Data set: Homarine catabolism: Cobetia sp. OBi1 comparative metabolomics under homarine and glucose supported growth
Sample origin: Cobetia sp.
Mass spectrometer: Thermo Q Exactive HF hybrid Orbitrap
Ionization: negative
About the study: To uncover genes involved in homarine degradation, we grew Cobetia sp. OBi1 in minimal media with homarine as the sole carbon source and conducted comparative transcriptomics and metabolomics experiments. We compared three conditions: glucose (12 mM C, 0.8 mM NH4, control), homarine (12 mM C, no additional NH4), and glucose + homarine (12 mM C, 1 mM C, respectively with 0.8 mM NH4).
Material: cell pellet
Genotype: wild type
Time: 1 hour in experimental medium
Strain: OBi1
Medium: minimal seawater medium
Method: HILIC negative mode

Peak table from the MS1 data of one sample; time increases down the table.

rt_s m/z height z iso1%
634 97.028 3.7e4 - -
635 122.035 8.9e4 - -
635 110.043 3.6e4 - -
636 229.002 9.7e4 - -
636 300.980 5.3e4 - -
636 446.994 4.8e4 - -
636 341.109 4.6e4 - -
636 212.835 4.6e4 - -
636 519.014 3.6e4 - -
636 119.060 2.9e4 - -
637 337.907 2.6e5 - -
637 369.017 1.5e5 - -
637 74.993 6.6e4 - -
637 313.893 5.6e4 - -
637 66.009 5.5e4 - -
637 453.092 5.5e4 - -
637 134.072 4.7e4 - -
637 95.984 4.1e4 - -
637 172.062 3.3e4 - -
637 395.013 3.1e4 - -
637 112.039 3.0e4 - -
638 129.018 1.3e5 - -
638 375.115 1.3e5 - -
638 377.003 1.2e5 - -
638 413.092 7.5e4 - -
638 299.025 6.8e4 - -
638 159.029 5.8e4 - -
638 171.139 4.2e4 - -
639 485.113 1.2e5 - -
639 61.009 5.0e4 - -
640 195.100 6.0e4 - -
641 177.040 7.4e4 - -
641 195.758 5.0e4 - -
641 185.010 3.6e4 - -
642 61.115 2.7e5 - -
642 505.142 5.9e4 - -
642 214.833 4.9e4 - -
642 212.877 3.2e4 - -
643 61.017 9.9e4 - -
643 227.285 7.1e4 - -
643 111.008 4.4e4 - -
644 136.051 1.6e5 - -
644 470.120 1.3e5 - -
644 81.045 1.3e5 - -
644 129.066 1.1e5 - -
644 131.035 1.1e5 - -
644 91.039 4.3e4 - -
645 266.993 9.6e4 - -
646 366.998 1.2e5 - -
646 249.062 9.8e4 - -
646 143.107 8.6e4 - -
646 223.732 7.7e4 - -
646 129.055 5.2e4 - -
647 114.935 2.6e5 - -
647 134.035 1.2e5 - -
647 130.040 1.1e5 - -
647 223.739 1.1e5 - -
647 265.947 9.5e4 - -
647 509.092 9.3e4 - -
647 268.206 9.1e4 - -
647 177.078 5.6e4 - -
647 613.129 5.4e4 - -
647 189.078 5.2e4 - -
647 190.073 5.0e4 - -
647 191.019 5.0e4 - -
648 664.119 8.1e4 - -
648 288.121 7.2e4 - -
648 123.008 3.9e4 - -
648 383.101 1.8e5 - -
648 141.001 1.6e5 - -
648 267.152 1.0e5 - -
648 90.009 9.0e4 - -
648 173.045 8.2e4 - -
648 345.050 7.3e4 - -
648 238.065 6.1e4 - -
648 146.072 5.8e4 - -
648 825.214 4.9e4 - -
648 145.014 4.4e4 - -
648 300.980 3.7e4 - -
648 93.018 3.4e4 - -
649 101.060 1.7e5 - -
649 214.082 1.6e5 - -
649 330.068 8.9e4 - -
649 101.071 7.4e4 - -
649 382.104 7.4e4 - -
649 212.132 6.3e4 - -
649 144.056 5.6e4 - -
649 148.112 5.4e4 - -
649 101.035 4.9e4 - -
649 110.024 4.5e4 - -
650 119.034 1.4e5 - -
650 146.058 9.6e4 - -
650 454.121 9.3e4 - -
650 455.123 7.2e4 - -
650 61.009 6.2e4 - -
650 215.010 5.8e4 - -
650 283.630 5.3e4 - -
650 543.139 4.7e4 - -
650 305.029 4.5e4 - -
651 61.027 6.9e4 - -
651 103.014 4.1e4 - -
652 157.051 1.3e5 - -
652 146.024 9.9e4 - -
652 66.009 8.0e4 - -
652 61.005 6.0e4 - -
652 116.034 4.6e4 - -
652 202.073 4.3e4 - -
652 172.062 4.1e4 - -
653 167.043 1.9e5 - -
653 435.124 1.6e5 - -
653 366.105 6.1e4 - -
653 99.044 4.2e4 - -
654 72.992 1.4e5 - -
654 128.054 4.1e4 - -
655 322.115 2.2e5 - -
655 105.018 1.2e5 - -
655 525.113 1.0e5 - -
655 519.015 9.3e4 - -
655 180.059 7.0e4 - -
655 114.055 6.7e4 - -
655 360.007 5.5e4 - -
656 193.035 1.2e5 - -
656 313.114 7.6e4 - -
656 298.115 6.2e4 - -
656 162.048 6.1e4 - -
656 153.016 5.8e4 - -
656 83.013 5.1e4 - -
656 123.008 3.6e4 - -
657 243.028 1.0e5 - -
657 316.016 1.0e5 - -
657 102.027 6.1e4 - -
657 227.065 3.7e4 - -
658 125.023 9.8e4 - -
658 325.114 9.0e4 - -
658 367.106 7.0e4 - -
658 141.016 7.0e4 - -
658 97.028 4.5e4 - -
658 227.202 3.0e4 - -
658 239.140 3.0e4 - -
658 224.039 2.6e4 - -
659 225.062 1.5e5 - -
660 131.034 2.2e5 - -
660 87.044 1.8e5 - -
660 361.008 9.3e4 - -
660 78.966 8.5e4 - -
660 200.997 8.2e4 - -
660 76.987 7.5e4 - -
660 129.055 4.5e4 - -
660 170.996 4.1e4 - -
660 218.067 3.4e4 - -
660 98.973 2.9e4 - -
661 154.062 1.3e5 - -
661 61.002 1.1e5 - -
661 93.045 7.5e4 - -
661 148.990 6.7e4 - -
661 339.201 3.3e4 - -
662 213.017 1.5e5 - -
662 409.005 8.9e4 - -
662 239.065 8.5e4 - -
662 239.023 6.7e4 - -
662 353.010 6.3e4 - -
662 84.027 4.9e4 - -
662 241.044 4.6e4 - -
662 134.072 4.4e4 - -
662 415.103 4.2e4 - -
662 103.014 3.7e4 - -
662 211.082 3.4e4 - -
662 429.505 3.3e4 - -
662 145.014 2.9e4 - -
663 337.114 2.7e5 1 14
663 208.934 2.5e5 - -
663 158.058 1.5e5 - -
663 179.043 1.3e5 - -
663 118.980 9.6e4 - -
663 341.109 5.2e4 - -
663 221.012 5.0e4 - -
663 293.176 4.9e4 - -
663 139.051 4.5e4 - -
663 235.122 4.0e4 - -
663 164.035 2.8e4 - -
663 98.955 2.7e4 - -
663 117.928 6.4e4 - -
663 315.132 6.1e4 - -
663 94.996 5.8e4 - -
663 61.027 4.8e4 - -
663 212.835 3.3e4 - -
663 283.629 3.3e4 - -
664 214.082 1.3e5 - -
664 424.034 3.8e4 - -
664 157.097 3.1e4 - -
665 298.990 9.0e4 - -
665 95.984 4.7e4 - -
665 429.019 3.0e4 - -
665 123.019 2.7e4 - -
666 107.037 3.2e4 - -
667 132.867 7.7e4 - -
668 96.984 2.7e5 - -
668 339.905 1.3e5 - -
668 140.985 1.2e5 - -
668 210.932 1.1e5 - -
668 353.060 5.6e4 - -
668 129.091 5.4e4 - -
668 234.922 5.0e4 - -
668 195.906 4.9e4 - -
668 317.001 4.3e4 - -
668 209.934 3.7e4 - -
668 219.036 3.7e4 - -
668 272.884 3.6e4 - -
668 293.892 3.1e4 - -
669 187.062 5.2e4 - -
669 177.078 5.0e4 - -
669 172.062 4.5e4 - -
669 300.980 4.1e4 - -
669 288.910 4.1e4 - -
669 266.071 3.8e4 - -
669 336.899 3.3e4 - -
669 138.030 2.9e4 - -
670 81.045 1.1e5 - -
670 77.968 8.9e4 - -
670 156.943 8.8e4 - -
670 94.963 6.2e4 - -
671 310.903 1.7e5 - -
671 235.954 1.3e5 - -
671 194.940 1.2e5 - -
671 292.892 1.1e5 - -
671 286.912 7.3e4 - -
671 284.099 6.2e4 - -
671 311.902 3.9e4 - -
671 164.046 2.7e4 - -
672 125.899 1.6e5 - -
672 540.054 1.2e5 1 22
672 278.001 8.1e4 - -
672 233.924 5.7e4 - -
672 313.932 5.5e4 - -
672 160.051 5.1e4 - -
672 133.040 3.1e4 - -
672 210.079 2.9e4 - -
673 107.043 1.5e5 - -
673 155.946 1.2e5 - -
673 74.993 6.9e4 - -
673 109.941 5.3e4 - -
673 133.059 3.5e4 - -
673 95.220 3.5e4 - -
673 156.951 3.1e4 - -
673 135.055 3.0e4 - -
673 185.083 2.9e4 - -
673 167.057 2.7e4 - -
674 194.906 2.0e5 - -
674 94.740 3.9e4 - -
674 440.000 3.3e4 - -
674 339.200 3.1e4 - -
675 362.022 5.2e4 - -
675 132.029 4.5e4 - -
675 134.972 3.2e4 - -
676 164.071 1.8e5 - -
676 236.031 4.3e4 - -
676 136.948 3.2e4 - -
677 208.020 3.9e4 - -
678 100.076 5.1e4 - -
678 212.134 3.8e4 - -
678 185.010 3.4e4 - -
679 61.001 2.7e5 - -
679 388.015 1.5e5 - -
679 170.045 1.4e5 - -
679 227.287 4.3e4 - -
679 322.008 4.1e4 - -
679 241.012 1.5e5 - -
679 321.012 7.9e4 - -
679 211.278 4.1e4 - -
679 239.140 2.7e4 - -
680 139.937 4.9e4 - -
680 128.009 4.1e4 - -
681 326.110 7.4e4 - -
681 429.105 4.5e4 - -
681 398.989 4.3e4 - -
681 484.117 4.2e4 - -
681 377.003 4.1e4 - -
681 191.019 3.3e4 - -
682 451.087 5.6e4 - -
682 78.958 4.2e4 - -
683 383.084 2.1e5 - -
683 361.102 1.8e5 - -
683 121.040 1.0e5 - -
683 88.987 8.8e4 - -
685 169.031 7.0e4 - -
685 199.170 5.1e4 - -
685 84.027 3.3e4 - -
686 61.004 6.0e4 - -
687 82.029 2.7e5 - -
687 114.935 2.6e5 - -
687 136.051 2.3e5 - -
687 122.035 2.0e5 - -
687 97.040 1.6e5 - -
687 487.344 1.1e5 - -
687 331.056 1.0e5 - -
687 162.067 9.3e4 - -
687 96.056 9.0e4 - -
687 61.027 8.4e4 - -
687 379.979 5.0e4 - -
688 129.018 2.6e5 - -
688 93.033 2.5e5 - -
688 92.050 2.2e5 - -
688 157.123 1.2e5 - -
688 130.040 1.0e5 - -
688 93.020 8.1e4 - -
688 68.024 6.5e4 - -
688 357.134 6.3e4 - -
689 146.503 2.0e5 - -
689 145.589 1.9e5 - -
689 61.017 1.4e5 - -
689 568.206 1.1e5 - -
689 315.070 1.1e5 - -
689 331.046 5.5e4 - -
689 84.044 4.4e4 - -
690 100.039 1.9e5 - -
690 134.035 1.6e5 - -
690 108.019 1.5e5 - -
690 184.002 1.1e5 - -
690 227.283 9.6e4 - -
690 186.025 8.1e4 - -
690 115.014 7.6e4 - -
690 245.971 7.2e4 - -
690 499.200 2.7e5 - -
690 487.366 1.7e5 - -
690 227.286 9.7e4 - -
690 122.024 9.5e4 - -
690 139.937 7.0e4 - -
690 94.997 5.2e4 - -
691 141.000 2.7e5 - -
691 131.035 2.2e5 - -
691 171.067 1.9e5 - -
691 90.009 1.1e5 - -
691 399.155 1.0e5 - -
691 212.876 8.5e4 - -
691 283.629 7.5e4 - -
691 171.019 7.2e4 - -
691 284.268 6.7e4 - -
691 112.014 6.6e4 - -
692 212.132 9.2e4 - -
692 61.009 8.3e4 - -
692 129.091 5.8e4 - -
693 157.011 9.8e4 - -
693 283.639 7.5e4 - -
693 128.009 5.8e4 - -
694 146.014 1.7e5 - -
694 125.899 1.6e5 - -
694 212.018 8.7e4 - -
694 103.052 8.0e4 - -
694 129.031 8.0e4 - -
694 112.039 5.4e4 - -
694 94.962 5.2e4 - -
695 61.036 9.7e4 - -
695 258.039 9.0e4 - -
695 146.097 4.4e4 - -
696 397.989 1.7e5 - -
696 351.042 5.5e4 - -
696 669.238 5.3e4 - -
696 173.046 4.7e4 - -
696 111.008 4.2e4 - -
697 337.064 1.5e5 - -
697 146.078 7.3e4 - -
697 326.110 6.5e4 - -
697 133.040 6.0e4 - -
697 484.117 5.3e4 - -
698 266.940 1.2e5 - -
698 188.962 9.6e4 - -
698 416.146 8.4e4 - -
698 280.021 7.7e4 - -
698 78.918 6.9e4 - -
698 116.071 6.7e4 - -
698 355.154 6.0e4 - -
698 375.131 5.0e4 - -
698 191.056 4.7e4 - -
698 522.184 4.4e4 - -
698 325.185 4.1e4 - -
699 156.066 7.5e4 - -
699 128.009 4.4e4 - -
699 91.058 3.8e4 - -
700 112.003 3.3e4 - -
700 99.055 3.1e4 - -
702 118.050 1.8e5 - -
702 125.899 1.5e5 - -
702 486.187 1.3e5 - -
702 108.529 7.5e4 - -
702 341.993 4.1e4 - -
702 392.033 3.9e4 - -
702 93.000 2.7e4 - -
703 145.061 6.0e4 - -
703 227.282 5.4e4 - -
704 301.066 1.9e5 - -
704 160.061 6.3e4 - -
704 208.020 6.2e4 - -
704 61.027 5.1e4 - -
704 201.060 4.6e4 - -
704 110.024 4.2e4 - -
704 211.063 4.0e4 - -
704 93.019 3.5e4 - -
704 185.010 2.8e4 - -
705 115.003 2.2e5 - -
705 114.019 2.0e5 - -
